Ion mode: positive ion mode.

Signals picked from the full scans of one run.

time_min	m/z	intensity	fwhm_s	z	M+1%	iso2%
1.90	275.012	3.6e1	7	-	-	-
1.90	213.977	3.0e1	5	-	-	-
1.91	217.953	3.4e1	6	-	-	-
1.91	159.028	1.9e1	6	-	-	-
1.91	221.083	1.9e1	3	-	-	-
1.92	261.041	1.5e1	4	-	-	-
1.93	241.150	6.7e1	9	-	-	-
1.93	169.008	2.2e1	6	-	-	-
1.98	121.064	2.8e1	7	-	-	-
2.00	613.152	3.2e1	3	-	-	-
2.00	128.951	3.0e1	7	-	-	-
2.00	322.084	1.6e1	7	-	-	-
2.00	219.128	3.4e1	3	-	-	-
2.01	233.147	4.3e1	3	-	-	-
2.02	158.959	5.0e1	10	-	-	-
2.03	116.067	3.6e1	3	-	-	-
2.05	133.103	7.6e1	5	-	-	-
2.06	137.040	2.6e1	4	-	-	-
2.08	141.955	3.6e1	16	-	-	-
2.08	186.073	1.9e1	4	-	-	-
2.09	113.964	3.7e1	6	-	-	-
2.10	307.076	2.7e1	5	-	-	-
2.11	261.138	4.0e1	3	-	-	-
2.15	306.040	1.5e1	3	-	-	-
2.16	422.112	3.2e1	3	-	-	-
2.17	478.103	3.7e1	3	-	-	-
2.17	366.116	1.9e1	3	-	-	-
2.18	123.041	1.8e1	5	-	-	-
2.19	186.952	2.5e1	8	-	-	-
2.19	221.094	2.0e1	4	-	-	-
2.20	481.097	3.4e1	5	-	-	-
2.20	203.072	2.7e1	3	-	-	-
2.21	569.135	1.3e1	6	-	-	-
2.22	130.965	4.2e1	21	-	-	-
2.22	307.068	1.6e1	3	-	-	-
2.24	269.114	4.3e1	4	-	-	-
2.25	151.091	1.6e1	4	-	-	-
2.26	145.047	2.2e1	2	-	-	-
2.27	203.138	6.2e1	5	-	-	-
2.27	323.060	2.2e1	4	-	-	-
2.27	160.072	7.7e1	3	-	-	-
2.27	203.133	6.2e1	5	-	-	-
2.27	206.099	1.8e1	4	-	-	-
2.31	141.051	1.6e1	5	-	-	-
2.32	111.020	1.7e1	3	-	-	-
2.33	189.118	6.4e1	4	-	-	-
2.33	141.955	3.9e1	5	-	-	-
2.34	139.043	1.4e1	7	-	-	-
2.35	179.046	2.8e1	8	-	-	-
2.36	374.101	2.8e1	4	-	-	-
2.36	186.958	2.7e1	4	-	-	-
2.37	215.132	2.5e1	6	-	-	-
2.37	271.073	2.3e1	4	-	-	-
2.37	111.016	1.7e1	3	-	-	-
2.38	297.091	1.4e1	5	-	-	-
2.40	217.149	5.3e1	3	-	-	-
2.41	114.967	1.6e1	5	-	-	-
2.42	305.117	7.4e1	4	1	20	-
2.44	321.090	4.4e1	4	-	-	-
2.44	121.084	2.4e1	3	-	-	-
2.45	361.176	1.7e1	3	-	-	-
2.47	158.960	8.0e1	35	-	-	-
2.47	128.950	4.8e1	7	-	-	-
2.48	141.959	3.7e1	6	-	-	-
2.49	434.156	4.2e1	2	-	-	-
2.49	158.002	1.4e1	7	-	-	-
2.50	116.070	2.2e1	3	-	-	-
2.53	141.955	3.5e1	8	-	-	-
2.55	131.048	6.5e1	4	-	-	-
2.55	149.058	4.5e1	3	-	-	-
2.55	322.206	2.6e1	3	-	-	-
2.55	103.055	2.1e1	4	-	-	-
2.55	389.194	1.5e1	3	-	-	-
2.56	434.148	6.1e1	3	-	-	-
2.57	188.035	3.3e1	3	-	-	-
2.57	398.130	2.6e1	4	-	-	-
2.58	137.057	5.4e1	3	-	-	-
2.58	379.158	4.4e1	3	-	-	-
2.59	179.065	5.5e1	3	-	-	-
2.59	186.956	2.4e1	7	-	-	-
2.60	434.157	8.0e1	4	-	-	-
2.61	130.964	4.2e1	19	-	-	-
2.61	745.366	2.5e1	5	-	-	-
2.63	111.018	2.0e1	6	-	-	-
2.65	158.959	7.8e1	6	-	-	-
2.65	369.992	5.5e1	4	-	-	-
2.66	203.134	7.6e1	4	-	-	-
2.66	385.121	2.3e1	4	-	-	-
2.66	157.132	1.9e1	3	-	-	-
2.66	261.039	4.9e1	3	-	-	-
2.66	249.123	4.3e1	3	-	-	-
2.66	165.053	3.5e1	3	-	-	-
2.66	195.118	3.0e1	4	-	-	-
2.67	145.930	1.7e1	6	-	-	-
2.71	202.102	5.1e1	3	-	-	-
2.72	405.148	3.3e1	7	-	-	-
2.73	111.017	1.6e1	7	-	-	-
2.74	130.964	3.7e1	10	-	-	-
2.74	132.098	1.5e1	5	-	-	-
2.75	113.962	5.1e1	47	-	-	-
2.75	186.952	2.2e1	9	-	-	-
2.75	201.118	1.9e1	5	-	-	-
2.77	406.132	1.4e1	5	-	-	-
2.78	259.037	7.8e1	3	-	-	-
2.78	159.027	3.1e1	4	-	-	-
2.79	422.152	3.6e1	4	-	-	-
2.79	243.129	2.5e1	3	-	-	-
2.80	322.202	2.5e1	3	-	-	-
2.80	330.996	2.3e1	4	-	-	-
2.80	516.215	2.1e1	4	-	-	-
2.80	158.074	1.8e1	6	-	-	-
2.81	128.950	4.4e1	18	-	-	-
2.84	145.929	1.5e1	6	-	-	-
2.85	115.963	1.4e1	9	-	-	-
2.88	141.959	4.2e1	6	-	-	-
2.89	130.967	3.7e1	3	-	-	-
2.92	363.153	4.8e1	4	-	-	-
2.94	335.109	3.8e1	5	-	-	-
2.94	342.209	3.6e1	3	-	-	-
2.95	332.208	3.0e1	3	-	-	-
3.04	111.018	2.3e1	17	-	-	-
3.05	145.932	1.8e1	7	-	-	-
3.08	197.995	2.7e1	3	-	-	-
3.10	253.114	4.5e1	3	-	-	-
3.10	259.042	3.2e1	3	-	-	-
3.10	295.165	2.3e1	2	-	-	-
3.11	757.175	1.7e1	3	-	-	-
3.12	229.151	7.6e1	7	-	-	-
3.12	280.126	2.1e1	4	-	-	-
3.15	113.963	4.6e1	11	-	-	-
3.15	158.002	1.4e1	5	-	-	-
3.16	130.964	4.9e1	21	-	-	-
3.19	146.059	4.1e1	3	-	-	-
3.20	190.078	2.7e1	3	-	-	-
3.20	574.237	1.3e1	3	-	-	-
3.21	206.098	7.4e1	4	-	-	-
3.21	192.061	2.8e1	3	-	-	-
3.22	420.129	5.1e1	4	-	-	-
3.23	483.036	5.5e1	3	-	-	-
3.23	207.062	4.8e1	3	-	-	-
3.23	308.161	3.0e1	3	-	-	-
3.23	412.087	1.5e1	4	-	-	-
3.24	353.086	6.4e1	3	-	-	-
3.24	267.130	4.6e1	3	-	-	-
3.25	237.120	3.9e1	3	-	-	-
3.25	111.018	2.3e1	13	-	-	-
3.27	563.253	4.3e1	4	-	-	-
3.27	743.195	2.8e1	3	-	-	-
3.30	128.948	4.6e1	26	-	-	-
3.30	360.221	2.3e1	5	-	-	-
3.30	727.220	1.3e1	4	-	-	-
3.31	145.930	1.5e1	7	-	-	-
3.31	114.971	1.4e1	6	-	-	-
3.32	213.073	1.9e1	3	-	-	-
3.32	169.048	1.8e1	3	-	-	-
3.35	604.169	3.7e1	2	-	-	-
3.37	263.137	3.2e1	3	-	-	-
3.38	916.228	2.6e1	3	-	-	-
3.38	186.951	2.3e1	4	-	-	-
3.40	581.146	1.5e1	3	-	-	-
3.41	599.148	4.8e1	5	-	-	-
3.41	568.097	3.9e1	6	-	-	-
3.41	600.170	1.4e1	4	-	-	-
3.43	130.964	4.3e1	12	-	-	-
3.43	449.164	2.1e1	3	-	-	-
3.44	157.999	1.7e1	5	-	-	-
3.46	147.043	1.9e1	4	-	-	-
3.48	113.963	4.7e1	24	-	-	-
3.48	111.017	2.5e1	34	-	-	-
3.48	130.964	4.4e1	27	-	-	-
3.48	197.076	3.9e1	3	-	-	-
3.49	141.957	3.2e1	6	-	-	-
3.51	374.226	2.3e1	4	-	-	-
3.52	186.956	3.2e1	14	-	-	-
3.53	111.982	1.4e1	7	-	-	-
3.54	457.110	5.7e1	2	-	-	-
3.54	128.951	4.5e1	15	-	-	-
3.55	702.197	4.6e1	3	-	-	-
3.59	293.114	1.4e1	3	-	-	-
3.60	1215.190	5.8e1	3	-	-	-
3.61	608.097	6.8e1	3	-	-	-
3.61	603.118	6.7e1	3	-	-	-
3.61	634.051	4.7e1	3	-	-	-
3.62	436.169	7.9e1	13	-	-	-
3.64	611.119	1.9e1	4	-	-	-
3.64	130.153	1.8e1	4	-	-	-
3.65	369.103	2.2e1	4	-	-	-
3.67	295.160	4.7e1	3	-	-	-
3.68	444.212	4.5e1	2	-	-	-
3.68	452.169	2.3e1	4	-	-	-
3.70	147.043	3.7e1	4	-	-	-
3.71	621.207	4.0e1	3	-	-	-
3.71	141.957	2.8e1	7	-	-	-
3.71	407.173	2.3e1	3	-	-	-
3.71	111.983	1.5e1	6	-	-	-
3.73	128.948	4.3e1	19	-	-	-
3.74	437.192	5.3e1	4	-	-	-
3.75	171.990	1.5e1	4	-	-	-
3.77	157.998	1.9e1	4	-	-	-
3.79	145.929	1.4e1	8	-	-	-
3.81	634.048	4.3e1	3	-	-	-
3.81	601.102	1.7e1	3	-	-	-
3.81	423.173	6.1e1	2	-	-	-
3.81	1215.200	6.0e1	2	-	-	-
3.81	608.594	3.3e1	5	2	86	-
3.81	724.054	2.4e1	4	-	-	-
3.82	318.190	1.3e1	3	-	-	-
3.83	207.059	6.9e1	4	-	-	-
3.83	607.598	5.2e1	7	2	95	-
3.83	141.958	2.7e1	6	-	-	-
3.84	141.085	1.4e1	5	-	-	-
3.85	727.193	6.8e1	4	-	-	-
3.85	349.140	1.7e1	3	-	-	-
3.86	1163.294	4.2e1	6	-	-	-
3.86	604.119	3.8e1	6	-	-	-
3.86	1742.427	4.7e1	2	-	-	-
3.86	636.082	2.5e1	4	-	-	-
3.87	634.054	8.0e1	3	-	-	-
3.87	422.151	8.0e1	3	-	-	-
3.88	1199.200	4.1e1	4	-	-	-
3.89	341.131	5.4e1	4	-	-	-
3.89	1182.203	2.5e1	2	-	-	-
3.89	302.205	2.1e1	4	-	-	-
3.89	549.152	1.9e1	4	-	-	-
3.90	587.128	6.5e1	3	1	53	-
3.90	568.308	3.2e1	4	-	-	-
3.90	310.029	1.6e1	3	-	-	-
3.91	215.072	3.9e1	3	-	-	-
3.91	618.045	2.4e1	5	-	-	-
3.91	169.046	2.3e1	3	-	-	-
3.92	385.121	5.9e1	3	-	-	-
3.92	616.633	3.7e1	3	-	-	-
3.92	625.151	2.6e1	4	-	-	-
3.93	209.150	7.6e1	3	-	-	-
3.93	1276.215	6.9e1	2	1	75	-
3.93	1243.288	5.0e1	2	-	-	-
3.93	447.085	4.0e1	4	-	-	-
3.93	545.032	3.9e1	5	-	-	-
3.93	635.111	3.2e1	4	-	-	-
3.93	659.128	2.2e1	5	-	-	-
3.96	351.154	2.8e1	2	-	-	-
3.96	111.016	2.4e1	10	-	-	-
3.97	787.200	5.4e1	3	-	-	-
3.97	349.143	1.9e1	5	-	-	-
3.97	728.213	2.1e1	3	-	-	-
3.97	759.214	1.6e1	4	-	-	-
3.98	177.054	2.7e1	4	-	-	-
4.02	207.133	4.9e1	3	-	-	-
4.03	209.151	4.5e1	4	-	-	-
4.03	263.132	2.1e1	4	-	-	-
4.03	128.951	4.9e1	10	-	-	-
4.03	155.066	1.7e1	4	-	-	-
4.04	127.071	3.0e1	3	-	-	-
4.04	661.296	2.1e1	4	-	-	-
4.05	451.121	4.4e1	3	-	-	-
4.06	141.957	3.4e1	12	-	-	-
4.06	158.002	1.5e1	7	-	-	-
4.07	957.131	6.0e1	3	-	-	-
4.07	433.108	5.5e1	5	-	-	-
4.07	643.142	1.4e1	2	-	-	-
4.08	587.121	8.0e1	4	-	-	-
4.08	956.112	4.5e1	2	-	-	-
4.08	1294.182	4.2e1	2	-	-	-
4.08	479.027	2.8e1	4	-	-	-
4.08	481.972	3.8e1	3	-	-	-
4.09	732.047	5.4e1	3	-	-	-
4.09	293.061	4.3e1	5	-	-	-
4.09	361.045	2.7e1	5	-	-	-
4.10	612.159	7.4e1	4	-	-	-
4.12	841.084	4.6e1	2	-	-	-
4.12	401.152	2.9e1	5	-	-	-
4.13	169.047	3.1e1	3	-	-	-
4.14	159.097	4.8e1	6	-	-	-
4.14	130.968	2.9e1	3	-	-	-
4.14	1067.167	2.9e1	3	-	-	-
4.15	619.062	5.8e1	4	-	-	-
4.15	642.274	5.4e1	3	-	-	-
4.16	1152.270	3.9e1	3	-	-	-
4.16	330.547	2.0e1	3	-	-	-
4.17	1183.197	7.8e1	3	-	-	-
4.17	664.066	5.8e1	4	1	54	-
4.17	1694.424	4.8e1	2	-	-	-
4.17	1184.227	4.1e1	3	-	-	-
4.17	1131.290	3.0e1	3	-	-	-
4.19	177.108	1.4e1	5	-	-	-
4.20	563.205	5.7e1	3	1	48	-
4.20	579.167	2.6e1	3	-	-	-
4.21	375.119	2.5e1	5	-	-	-
4.22	177.055	3.0e1	4	-	-	-
4.23	757.208	6.2e1	3	-	-	-
4.23	635.211	3.3e1	3	-	-	-
4.24	113.961	4.7e1	8	-	-	-
4.24	330.238	2.7e1	2	-	-	-
4.25	592.256	2.7e1	5	-	-	-
4.25	169.051	2.2e1	3	-	-	-
4.26	168.064	3.5e1	2	-	-	-
4.28	597.548	5.2e1	4	-	-	-
4.28	650.073	5.1e1	4	-	-	-
4.29	529.041	3.1e1	4	-	-	-
4.29	563.213	2.1e1	4	-	-	-
4.29	945.635	1.8e1	3	-	-	-
4.30	1189.294	6.7e1	2	-	-	-
4.30	1783.445	5.3e1	2	-	-	-
4.30	918.369	2.4e1	6	-	-	-
4.30	552.299	5.9e1	3	-	-	-
4.30	599.868	3.9e1	4	-	-	-
4.31	636.231	7.2e1	2	-	-	-
4.31	518.208	4.1e1	3	-	-	-
4.31	918.347	2.8e1	4	-	-	-
4.31	435.223	2.4e1	4	-	-	-
4.31	325.036	2.3e1	4	-	-	-
4.32	536.213	7.2e1	4	-	-	-
4.32	577.137	4.2e1	4	-	-	-
4.32	141.954	3.0e1	8	-	-	-
4.36	817.200	5.2e1	4	-	-	-
4.36	610.255	1.9e1	2	-	-	-
4.37	741.186	5.1e1	3	-	-	-
4.39	536.215	7.7e1	5	-	-	-
4.39	395.088	6.4e1	2	-	-	-
4.39	197.078	6.0e1	3	-	-	-
4.39	105.031	5.8e1	3	-	-	-
4.39	1567.316	3.9e1	3	-	-	-
4.39	812.104	3.2e1	3	-	-	-
4.39	406.046	3.1e1	4	-	-	-
4.39	613.158	1.8e1	4	-	-	-
4.40	518.210	6.3e1	4	-	-	-
4.40	536.226	5.5e1	6	-	-	-
4.41	143.105	2.2e1	4	-	-	-
4.41	1543.362	5.9e1	2	-	-	-
4.41	1575.372	3.2e1	3	-	-	-
4.41	663.107	2.9e1	4	-	-	-
4.41	316.214	1.4e1	4	-	-	-
4.42	623.115	4.7e1	3	-	-	-
4.42	788.948	4.5e1	3	-	-	-
4.42	786.367	2.3e1	4	-	-	-
4.42	649.124	2.1e1	5	-	-	-
4.43	1302.237	6.3e1	3	1	106	53
4.43	801.175	6.2e1	5	-	-	-
4.43	840.114	5.7e1	3	-	-	-
4.43	1464.268	4.9e1	4	-	-	-
4.43	803.183	2.7e1	3	-	-	-
4.43	631.961	2.2e1	3	-	-	-
4.43	1467.283	1.9e1	3	-	-	-
4.43	835.186	1.5e1	2	-	-	-
4.44	219.100	4.9e1	2	-	-	-
4.45	786.194	4.6e1	3	-	-	-
4.46	579.161	7.4e1	9	1	28	-
4.46	177.050	2.3e1	4	-	-	-
4.46	805.082	1.7e1	4	-	-	-
4.47	804.080	3.8e1	4	3	92	-
4.48	600.245	2.2e1	4	-	-	-
4.50	737.406	3.4e1	3	-	-	-
4.52	771.203	6.7e1	3	-	-	-
4.54	716.119	3.9e1	3	-	-	-
4.55	141.957	3.3e1	13	-	-	-
4.55	158.001	1.6e1	5	-	-	-
4.56	128.951	4.6e1	21	-	-	-
4.57	111.017	3.8e1	16	-	-	-
4.58	113.963	5.5e1	36	-	-	-
4.58	758.181	5.2e1	6	-	-	-
4.60	611.160	4.3e1	3	-	-	-
4.60	128.948	4.1e1	5	-	-	-
4.61	186.956	4.2e1	12	-	-	-
4.62	577.150	4.3e1	6	-	-	-
4.62	461.759	3.5e1	3	-	-	-
4.62	462.255	2.0e1	4	-	-	-
4.63	363.140	4.9e1	4	-	-	-
4.63	370.237	4.5e1	4	-	-	-
4.63	340.074	7.2e1	4	-	-	-
4.64	233.077	7.9e1	3	-	-	-
4.64	163.130	5.9e1	3	-	-	-
4.66	137.059	5.6e1	3	-	-	-
4.66	544.167	5.3e1	3	-	-	-
4.66	369.118	2.7e1	4	-	-	-
4.67	609.169	7.3e1	3	-	-	-
4.67	324.124	5.8e1	3	-	-	-
4.67	681.147	1.5e1	4	-	-	-
4.68	759.192	7.0e1	4	-	-	-
4.68	468.229	4.1e1	4	-	-	-
4.69	165.052	7.1e1	3	-	-	-
4.69	351.985	2.3e1	3	-	-	-
4.69	667.174	2.2e1	3	-	-	-
4.69	858.173	1.5e1	3	-	-	-
4.69	540.235	6.0e1	2	-	-	-
4.69	332.020	2.5e1	4	-	-	-
4.69	895.108	2.3e1	3	-	-	-
4.69	569.205	1.5e1	4	-	-	-
4.71	313.134	3.7e1	4	-	-	-
4.71	186.952	2.8e1	7	-	-	-
4.74	831.228	7.3e1	3	-	-	-
4.75	657.149	1.4e1	3	-	-	-
4.76	655.173	6.6e1	4	-	-	-
4.77	399.141	2.4e1	3	-	-	-
4.77	316.043	1.8e1	5	-	-	-
4.77	110.016	1.4e1	12	-	-	-
4.78	111.980	1.8e1	10	-	-	-
4.79	130.965	5.4e1	25	-	-	-
4.79	158.000	1.7e1	11	-	-	-
4.79	141.958	3.1e1	5	-	-	-
4.80	577.143	8.0e1	6	-	-	-
